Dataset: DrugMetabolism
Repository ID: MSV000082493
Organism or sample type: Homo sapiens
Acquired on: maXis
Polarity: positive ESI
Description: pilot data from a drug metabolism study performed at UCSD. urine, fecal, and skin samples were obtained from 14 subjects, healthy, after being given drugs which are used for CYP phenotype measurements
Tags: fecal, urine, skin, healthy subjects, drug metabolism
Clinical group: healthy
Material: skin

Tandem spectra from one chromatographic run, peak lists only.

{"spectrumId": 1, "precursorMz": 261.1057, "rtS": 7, "mz_values": [184.977,201.919,211.027,219.014], "intensity_values": [79,83,100,69]}

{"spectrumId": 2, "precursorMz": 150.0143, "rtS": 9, "mz_values": [93.063,104.009,105.031,105.960,150.013], "intensity_values": [19,24,100,25,72]}

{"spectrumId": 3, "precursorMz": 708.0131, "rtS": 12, "mz_values": [401.153,423.133,476.871,540.007,562.018,582.024,602.011,604.821,606.838,616.548,644.011,645.013,648.764,657.918,667.149,689.998,705.982,708.016], "intensity_values": [8,9,9,13,8,17,22,9,8,10,48,38,9,8,15,8,100,78]}

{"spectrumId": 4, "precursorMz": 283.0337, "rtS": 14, "mz_values": [85.022,127.034,147.036,153.039,161.031,162.045,173.031,174.050,177.001,183.049,185.029,191.040,192.054,193.055,203.039,209.047,246.059,263.063], "intensity_values": [7,5,7,6,5,14,6,5,7,36,5,8,100,12,9,9,5,13]}

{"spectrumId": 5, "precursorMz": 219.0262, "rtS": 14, "mz_values": [84.074,85.026,104.101,151.010,158.977,160.066,171.788,177.006,189.030,191.038,191.176,191.991,195.016,199.039,200.045,200.125,209.049,219.027], "intensity_values": [3,3,4,3,3,3,3,4,3,23,3,3,3,3,17,5,9,100]}

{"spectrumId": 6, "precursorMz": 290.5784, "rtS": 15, "mz_values": [127.038,155.024,191.038,200.044,201.007,201.045,209.049], "intensity_values": [5,5,24,100,5,5,14]}

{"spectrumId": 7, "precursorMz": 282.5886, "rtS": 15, "mz_values": [85.023,138.032,153.042,155.022,156.075,165.042,173.028,182.032,183.049,184.050,192.054,193.043,200.041,203.040,263.059,265.081,272.058,281.073], "intensity_values": [13,7,18,14,9,8,11,11,14,14,100,24,8,10,15,8,9,9]}

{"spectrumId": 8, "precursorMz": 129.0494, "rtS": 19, "mz_values": [84.040,92.008,112.087,129.049], "intensity_values": [61,5,3,100]}

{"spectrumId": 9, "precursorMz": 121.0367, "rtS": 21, "mz_values": [106.024,121.036], "intensity_values": [7,100]}

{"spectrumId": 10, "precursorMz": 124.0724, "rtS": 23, "mz_values": [84.956,124.073], "intensity_values": [5,100]}

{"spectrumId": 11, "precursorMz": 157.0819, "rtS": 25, "mz_values": [86.055,90.011,106.989,113.081,114.964,124.998,130.003,131.969,132.950,135.966,141.013,143.100,151.965,157.080], "intensity_values": [12,9,10,9,7,7,11,13,10,6,6,5,6,100]}

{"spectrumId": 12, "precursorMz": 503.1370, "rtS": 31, "mz_values": [141.091,205.919,243.084,258.060,260.052,271.058,286.982,289.021,289.069,305.079,329.010,337.010,341.083,354.968,385.107,387.068,501.123,503.138], "intensity_values": [9,10,11,9,10,12,11,13,9,9,11,11,17,12,13,9,10,100]}

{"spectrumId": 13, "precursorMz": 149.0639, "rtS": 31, "mz_values": [102.042,105.029,126.993,134.020,145.001,147.047], "intensity_values": [33,100,20,20,31,37]}

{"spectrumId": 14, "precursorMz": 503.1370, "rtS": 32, "mz_values": [180.034,189.078,191.019,229.045,240.027,260.984,265.025,265.058,273.066,337.037,341.034,341.074,371.053,415.089,417.076,427.249,441.959,503.137], "intensity_values": [8,9,16,7,8,7,10,7,8,10,8,15,8,9,7,7,8,100]}

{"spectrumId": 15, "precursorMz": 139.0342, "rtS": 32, "mz_values": [85.033,95.085,110.068,111.042,121.098,139.035], "intensity_values": [6,7,5,4,4,100]}

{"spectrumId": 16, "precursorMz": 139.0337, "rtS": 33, "mz_values": [94.067,99.042,108.031,111.067,120.081,121.028,121.096,139.034], "intensity_values": [7,11,11,5,5,4,6,100]}

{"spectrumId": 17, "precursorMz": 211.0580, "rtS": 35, "mz_values": [84.956,87.039,105.027,106.033,124.962,125.984,126.054,141.123,149.058,150.058,158.976,160.985,165.966,167.059,198.991,200.944,203.066,211.055], "intensity_values": [7,8,25,8,8,7,12,8,100,10,6,7,7,8,7,8,7,14]}

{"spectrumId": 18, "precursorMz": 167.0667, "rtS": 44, "mz_values": [84.955,99.039,105.034,120.079,125.984,142.996,143.992,157.994,163.025,167.069], "intensity_values": [20,7,7,6,9,7,6,7,6,100]}

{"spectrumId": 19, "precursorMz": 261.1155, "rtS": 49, "mz_values": [137.021,138.966,143.071,147.019,155.106,156.031,176.970,184.919,196.087,209.030,216.119,219.020,220.060,237.906,242.074,244.136], "intensity_values": [45,50,52,75,68,43,52,40,43,55,100,43,70,58,43,45]}

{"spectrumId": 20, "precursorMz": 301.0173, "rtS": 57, "mz_values": [131.083,157.086,173.133,183.050,185.082,186.076,214.036,221.057,222.062,223.055,294.974], "intensity_values": [4,4,4,6,7,9,5,100,18,23,4]}

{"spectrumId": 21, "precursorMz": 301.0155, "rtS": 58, "mz_values": [185.082,186.087,221.058,222.057,223.055], "intensity_values": [11,18,100,7,13]}

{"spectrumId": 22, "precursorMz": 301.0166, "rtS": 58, "mz_values": [157.083,185.080,186.087,221.057,222.058,223.054,239.091], "intensity_values": [5,6,16,100,18,26,5]}

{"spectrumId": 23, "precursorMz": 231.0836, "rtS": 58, "mz_values": [128.950,173.014,175.962,188.118,190.020,205.039,205.967,207.050,215.077,221.062,231.083], "intensity_values": [15,10,10,24,8,14,11,9,8,13,100]}

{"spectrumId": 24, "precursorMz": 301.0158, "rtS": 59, "mz_values": [157.082,186.090,204.029,221.058,222.057,223.058,301.017], "intensity_values": [10,17,6,100,13,21,18]}

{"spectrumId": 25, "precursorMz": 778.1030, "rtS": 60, "mz_values": [157.050,157.083,158.085,171.099,243.037,511.924,538.874,566.723,605.069,644.027,677.178,689.297,746.844], "intensity_values": [10,100,13,5,6,4,5,5,5,6,5,4,4]}

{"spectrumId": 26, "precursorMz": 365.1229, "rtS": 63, "mz_values": [143.115,178.998,191.049,216.903,233.042,233.084,242.039,243.103,246.981,250.075,271.065,285.072,305.128,337.915], "intensity_values": [69,61,56,69,78,100,58,75,56,44,61,58,44,44]}

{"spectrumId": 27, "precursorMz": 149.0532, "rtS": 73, "mz_values": [102.049,105.030,108.029,113.960,126.040,135.047], "intensity_values": [31,100,32,21,27,28]}

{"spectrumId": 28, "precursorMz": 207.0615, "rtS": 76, "mz_values": [101.057,105.032,132.955,149.095,163.098,185.971,201.033,207.061], "intensity_values": [7,21,6,4,5,5,7,100]}

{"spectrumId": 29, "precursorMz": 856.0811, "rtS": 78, "mz_values": [193.044,233.079,235.057,235.100,236.061,237.060,269.024,281.103,520.893,564.922,586.834,596.553,640.005,644.009,645.016,646.033,648.950,702.629], "intensity_values": [5,82,100,7,16,5,8,5,7,6,11,6,5,67,17,10,6,5]}

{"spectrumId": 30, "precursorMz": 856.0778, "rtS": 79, "mz_values": [209.081,232.062,233.075,234.084,235.058,236.038,241.051,255.074,415.252,439.821,623.026,637.939,644.009,645.026,646.018,684.947,700.311,786.845], "intensity_values": [8,4,53,10,100,9,6,6,4,5,5,6,53,8,13,8,6,6]}

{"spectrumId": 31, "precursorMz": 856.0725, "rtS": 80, "mz_values": [233.078,234.081,235.056,235.086,236.056,266.925,267.052,457.437,473.897,474.881,505.430,602.859,638.969,640.467,642.015,644.011,645.025,659.697], "intensity_values": [30,7,100,14,4,4,9,7,4,4,4,4,5,5,4,71,20,5]}

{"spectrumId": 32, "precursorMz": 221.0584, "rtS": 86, "mz_values": [87.040,89.051,105.020,107.944,158.072,163.071,185.078,186.089,187.111,198.001,214.923,219.217,221.061], "intensity_values": [8,6,5,6,6,9,14,18,6,7,4,6,100]}

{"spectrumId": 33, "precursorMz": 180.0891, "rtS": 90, "mz_values": [125.092,144.063,145.023,162.075,171.084,180.089], "intensity_values": [10,6,5,10,100,41]}

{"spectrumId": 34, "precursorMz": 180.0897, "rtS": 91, "mz_values": [85.058,151.068,162.081,171.083,180.089], "intensity_values": [5,13,8,100,58]}

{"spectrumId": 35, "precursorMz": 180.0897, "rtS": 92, "mz_values": [118.043,161.071,162.079,171.085,172.089,180.090], "intensity_values": [6,4,7,100,5,81]}

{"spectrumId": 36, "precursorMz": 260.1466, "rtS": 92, "mz_values": [115.952,125.093,143.105,144.057,162.077,171.085,171.221,180.089,181.093,184.987,199.061,205.080,215.036,217.067,242.020,243.011,243.034], "intensity_values": [4,10,39,5,24,78,4,100,8,7,10,5,7,10,5,4,7]}

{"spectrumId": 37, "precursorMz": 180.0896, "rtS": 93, "mz_values": [143.106,162.081,171.084,180.090], "intensity_values": [8,11,100,59]}

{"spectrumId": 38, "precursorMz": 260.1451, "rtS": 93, "mz_values": [109.057,125.095,143.105,162.080,171.084,176.973,176.990,179.038,180.090,181.093,182.084,199.044,217.075,218.080,231.046,235.083,243.032,244.148], "intensity_values": [6,9,15,14,84,4,5,6,100,6,7,5,14,5,5,7,6,5]}

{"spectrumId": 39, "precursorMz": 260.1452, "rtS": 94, "mz_values": [124.086,125.096,127.108,138.968,143.106,171.085,180.089,199.058,243.028], "intensity_values": [4,6,4,4,23,57,100,7,5]}

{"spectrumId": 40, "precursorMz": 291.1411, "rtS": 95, "mz_values": [155.088,161.061,203.085,209.062,217.046,228.004,236.091,245.069,263.092,267.042,291.141], "intensity_values": [5,11,6,5,7,6,7,10,5,6,100]}

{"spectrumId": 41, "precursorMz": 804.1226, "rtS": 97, "mz_values": [181.087,183.097,184.100,185.100,644.008,645.021], "intensity_values": [4,100,18,4,13,7]}

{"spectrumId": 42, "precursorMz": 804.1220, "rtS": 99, "mz_values": [183.099,184.104,398.813,627.555,644.022], "intensity_values": [100,11,4,5,12]}

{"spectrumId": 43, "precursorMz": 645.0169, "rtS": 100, "mz_values": [105.025,149.055,340.939,346.142,358.833,399.340,451.044,451.521,455.920,473.977,474.078,487.044,492.092,497.997,523.907,534.249,602.815,639.952], "intensity_values": [51,100,55,51,47,35,38,49,56,51,36,36,53,56,47,53,36,58]}

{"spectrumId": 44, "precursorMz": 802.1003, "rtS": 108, "mz_values": [181.082,182.085,183.098,557.923,567.873,643.978,644.019,645.025,646.011], "intensity_values": [100,11,15,4,6,6,10,4,5]}

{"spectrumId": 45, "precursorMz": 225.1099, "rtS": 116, "mz_values": [134.092,144.958,154.939,167.061,169.118,182.957,200.971,203.054,207.056,207.984,220.998,225.110], "intensity_values": [7,7,4,6,11,7,6,5,6,7,5,100]}

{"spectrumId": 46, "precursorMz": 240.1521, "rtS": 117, "mz_values": [89.055,105.031,133.084,155.069,155.106,163.070,174.906,177.110,178.039,181.050,185.987,195.130,199.900,200.058,201.058,213.046,221.068,237.067], "intensity_values": [100,7,49,10,9,15,6,19,6,12,5,15,5,6,6,6,6,6]}

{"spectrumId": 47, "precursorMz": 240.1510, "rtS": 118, "mz_values": [89.056,90.060,105.058,117.087,121.097,129.089,133.084,134.075,151.095,163.075,164.077,169.949,170.050,177.114,182.973,190.035,195.122,240.148], "intensity_values": [68,9,6,6,5,5,100,6,5,12,11,5,5,17,5,5,10,8]}

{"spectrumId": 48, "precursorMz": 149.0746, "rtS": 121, "mz_values": [105.030,107.948,113.961,121.060], "intensity_values": [100,63,43,98]}

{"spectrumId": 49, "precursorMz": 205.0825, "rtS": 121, "mz_values": [83.038,120.080,134.978,137.059,147.040,148.041,170.983,195.040,199.988,203.049,205.083], "intensity_values": [2,2,2,2,13,3,2,3,2,3,100]}

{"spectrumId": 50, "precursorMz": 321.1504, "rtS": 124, "mz_values": [128.987,162.046,164.983,165.131,181.076,187.081,205.036,207.055,221.118,253.012,263.097,265.192,275.010,278.156,303.141,304.133,305.092,321.152], "intensity_values": [4,3,4,3,3,6,3,5,4,4,5,4,4,5,64,4,3,100]}

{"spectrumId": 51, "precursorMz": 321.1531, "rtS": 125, "mz_values": [122.099,123.045,154.060,163.167,177.986,185.033,200.001,205.039,223.168,229.061,247.078,253.081,258.068,262.088,277.104,303.143,319.140,321.152], "intensity_values": [3,4,3,4,3,5,3,4,3,3,4,6,4,4,3,59,3,100]}

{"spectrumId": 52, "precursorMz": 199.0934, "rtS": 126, "mz_values": [95.043,99.078,129.954,143.013,155.105,158.003,158.965,163.081,171.063,174.972,176.011,176.972,181.086,183.101,187.962,199.094], "intensity_values": [2,3,2,2,2,2,3,2,2,3,3,3,14,2,2,100]}

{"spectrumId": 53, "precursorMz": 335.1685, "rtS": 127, "mz_values": [245.079,335.168], "intensity_values": [1,100]}

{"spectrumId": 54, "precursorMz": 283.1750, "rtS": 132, "mz_values": [89.055,90.057,133.084,134.084,167.032,177.110,178.116,185.015,187.004,195.120,211.046,235.042,239.116,239.146,265.138,267.184,274.095,281.135], "intensity_values": [67,21,100,8,6,31,10,6,6,16,6,7,6,12,11,8,11,12]}

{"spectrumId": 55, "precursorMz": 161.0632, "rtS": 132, "mz_values": [100.075,113.036,120.026,122.991,126.042,131.001,138.038,139.030,139.051,141.957,143.072,146.007,147.044,148.039,148.057,161.063], "intensity_values": [4,4,4,3,12,2,6,7,2,5,2,4,3,3,4,100]}

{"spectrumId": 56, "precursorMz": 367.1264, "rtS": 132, "mz_values": [151.112,157.119,187.089,212.080,225.008,233.068,235.047,240.085,241.051,251.083,276.166,299.826,321.120,322.129,324.202,347.169,365.138,365.179], "intensity_values": [6,6,6,6,7,7,6,6,8,7,6,7,39,11,18,16,100,39]}

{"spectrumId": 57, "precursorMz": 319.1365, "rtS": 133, "mz_values": [105.031,117.056,149.059,151.064,157.015,199.069,213.025,213.100,230.141,241.085,251.013,255.130,257.132,261.105,261.130,291.061,309.154,319.136], "intensity_values": [7,6,5,5,6,5,6,5,6,5,6,9,5,6,11,7,7,100]}

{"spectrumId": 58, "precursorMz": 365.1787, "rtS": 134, "mz_values": [105.063,135.048,140.990,150.195,160.026,167.079,176.120,181.090,199.077,273.134,276.019,324.197,346.962,347.089,347.170,348.173,363.187,365.179], "intensity_values": [2,2,2,2,2,2,2,3,2,2,2,3,2,2,37,3,2,100]}

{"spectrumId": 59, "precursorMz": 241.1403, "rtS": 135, "mz_values": [109.060,121.102,125.055,125.094,141.960,153.093,164.106,171.028,180.068,194.898,196.056,199.023,204.139,219.030,225.148,226.083,235.045,241.140], "intensity_values": [5,3,4,5,5,4,3,5,3,4,3,5,4,4,3,4,3,100]}

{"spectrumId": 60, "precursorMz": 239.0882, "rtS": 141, "mz_values": [117.089,123.079,127.080,140.029,147.114,156.088,159.974,161.107,163.071,164.076,181.093,194.058,199.079,205.107,223.133,227.037,237.113,239.090], "intensity_values": [6,5,6,5,6,6,6,5,14,11,7,18,5,7,5,6,8,100]}

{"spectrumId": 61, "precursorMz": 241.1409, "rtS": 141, "mz_values": [99.039,114.061,126.052,127.106,131.047,157.970,163.106,165.092,177.093,179.087,181.090,182.974,188.121,199.867,204.083,207.138,223.093,241.139], "intensity_values": [12,6,6,8,5,5,7,10,6,7,5,5,5,5,6,5,7,100]}

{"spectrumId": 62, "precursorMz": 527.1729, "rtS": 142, "mz_values": [140.046,229.064,251.124,261.131,265.107,269.137,283.147,297.133,298.065,303.118,307.113,340.108,396.745,433.122,483.210,484.215,525.135,527.172], "intensity_values": [6,6,20,8,7,8,9,15,7,10,8,7,6,6,39,12,6,100]}

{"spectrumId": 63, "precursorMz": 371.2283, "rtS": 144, "mz_values": [86.056,89.054,133.083,134.087,149.059,177.115,181.045,203.067,205.096,235.043,276.135,283.175,308.125,319.072,320.220,369.151,369.197,371.232], "intensity_values": [10,81,100,22,15,28,20,15,15,11,11,17,11,11,12,13,14,88]}

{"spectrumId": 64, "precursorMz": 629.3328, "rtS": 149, "mz_values": [181.050,283.150,297.075,327.063,327.178,332.136,365.140,367.219,369.193,369.228,370.075,383.156,383.199,388.226,399.205,435.163,564.677,629.335], "intensity_values": [5,10,3,3,3,3,3,3,4,5,3,3,3,3,3,3,3,100]}

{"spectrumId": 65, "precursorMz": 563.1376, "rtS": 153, "mz_values": [181.050,213.042,231.050,249.070,251.126,307.113,321.097,337.102,338.109,365.088,387.132,388.133,389.135,405.148,543.295,544.314,561.336,563.136], "intensity_values": [9,12,11,15,5,6,6,25,8,16,100,16,7,7,5,5,5,90]}

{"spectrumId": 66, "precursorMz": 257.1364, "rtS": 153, "mz_values": [81.063,83.080,161.059,161.094,163.106,165.129,172.069,181.089,199.098,209.119,214.137,222.108,234.061,235.073,236.050,238.182,239.091,257.137], "intensity_values": [8,6,8,5,11,6,6,6,9,6,6,6,8,6,5,6,8,100]}

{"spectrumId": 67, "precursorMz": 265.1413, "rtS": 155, "mz_values": [159.009,163.084,164.056,165.095,185.061,187.117,189.029,189.096,194.092,199.065,207.101,208.104,209.122,223.092,235.067,249.108,261.029,265.139], "intensity_values": [2,3,2,3,5,3,3,3,3,5,24,6,3,4,3,6,3,100]}

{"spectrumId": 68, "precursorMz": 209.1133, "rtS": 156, "mz_values": [99.041,118.043,123.079,123.117,125.091,127.072,149.058,151.073,153.090,158.068,175.113,178.045,188.086,191.143,192.076,193.014,197.053,209.114], "intensity_values": [10,7,5,5,7,8,19,4,6,7,8,4,5,16,5,4,10,100]}

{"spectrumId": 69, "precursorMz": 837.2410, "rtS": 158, "mz_values": [156.007,249.112,267.120,285.021,286.020,287.016], "intensity_values": [10,12,7,100,14,34]}

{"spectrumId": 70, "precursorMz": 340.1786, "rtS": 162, "mz_values": [80.052,105.029,149.022,163.074,168.032,181.047,182.052,189.090,229.157,246.080,263.015,263.082,319.100,325.089,338.107,338.175,338.227,340.179], "intensity_values": [7,9,10,18,5,8,5,5,6,6,5,6,14,5,18,9,5,100]}

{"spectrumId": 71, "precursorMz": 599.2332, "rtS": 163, "mz_values": [181.049,182.051,199.059,257.136,267.155,268.158,285.131,291.121,325.089,335.125,337.111,338.105,339.169,343.099,344.093,353.194,355.199,597.322], "intensity_values": [100,8,7,5,11,5,15,5,5,6,14,5,5,19,6,10,6,7]}

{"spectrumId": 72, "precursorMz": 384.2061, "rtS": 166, "mz_values": [87.042,89.056,99.048,111.078,138.084,184.111,185.112,223.135,251.173,323.196,329.225,347.184,364.185,365.195,381.191,382.136,382.193,384.206], "intensity_values": [4,3,3,4,3,3,3,8,3,4,3,6,4,4,5,3,7,100]}

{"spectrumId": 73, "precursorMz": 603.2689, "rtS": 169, "mz_values": [227.056,245.070,263.079,415.164,416.169], "intensity_values": [5,11,11,100,22]}

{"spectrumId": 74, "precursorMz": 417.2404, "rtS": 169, "mz_values": [87.040,89.055,133.085,144.075,166.089,177.110,188.103,199.147,210.113,221.136,227.059,232.131,245.069,263.079,283.181,373.154,401.168,415.162], "intensity_values": [8,100,60,44,44,44,58,10,18,18,9,8,33,42,10,8,15,68]}
